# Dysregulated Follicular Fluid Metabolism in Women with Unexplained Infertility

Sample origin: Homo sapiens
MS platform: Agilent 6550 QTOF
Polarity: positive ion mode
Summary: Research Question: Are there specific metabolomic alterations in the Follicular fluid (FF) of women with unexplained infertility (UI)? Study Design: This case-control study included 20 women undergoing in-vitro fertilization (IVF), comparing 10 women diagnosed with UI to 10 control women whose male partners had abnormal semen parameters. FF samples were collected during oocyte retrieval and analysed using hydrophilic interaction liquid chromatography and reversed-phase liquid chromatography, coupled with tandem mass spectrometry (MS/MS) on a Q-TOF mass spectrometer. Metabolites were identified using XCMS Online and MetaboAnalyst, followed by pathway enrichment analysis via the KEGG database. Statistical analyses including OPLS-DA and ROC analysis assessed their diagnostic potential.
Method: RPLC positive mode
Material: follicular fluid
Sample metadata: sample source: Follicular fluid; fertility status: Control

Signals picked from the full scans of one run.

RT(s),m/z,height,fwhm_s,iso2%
240,187.091,4.2e3,27,-
240,263.126,3.1e3,27,-
240,128.022,2.9e3,236,-
240,115.073,2.8e3,69,-
240,136.073,2.7e3,27,-
240,200.161,2.3e3,45,-
240,203.081,2.2e3,45,-
240,195.024,1.8e3,40,-
240,108.066,1.6e3,33,-
240,158.062,1.5e3,27,-
240,122.059,1.5e3,55,-
240,364.172,1.3e3,23,-
240,273.212,1.3e3,19,-
240,283.152,1.3e3,33,-
240,349.144,1.1e3,56,-
240,270.139,1.1e3,23,-
240,184.025,9.8e2,164,-
240,329.154,9.1e2,24,-
240,245.185,7.1e2,93,-
242,171.110,3.4e4,37,-
242,215.086,2.3e4,31,-
242,200.126,9.2e3,49,-
242,153.098,6.8e3,34,-
242,158.971,5.9e3,309,-
242,301.219,4.7e3,30,-
242,291.136,3.9e3,56,-
242,172.095,3.1e3,35,-
242,226.148,2.3e3,27,-
242,193.009,2.3e3,196,-
242,277.173,2.2e3,20,-
242,287.265,1.6e3,27,-
242,194.077,1.5e3,31,-
242,272.146,1.4e3,35,-
242,276.142,1.3e3,48,-
242,239.083,1.2e3,31,-
242,219.103,1.2e3,36,-
242,144.993,1.1e3,58,-
242,140.070,1.1e3,39,-
242,308.758,9.8e2,100,-
242,259.167,8.5e2,27,-
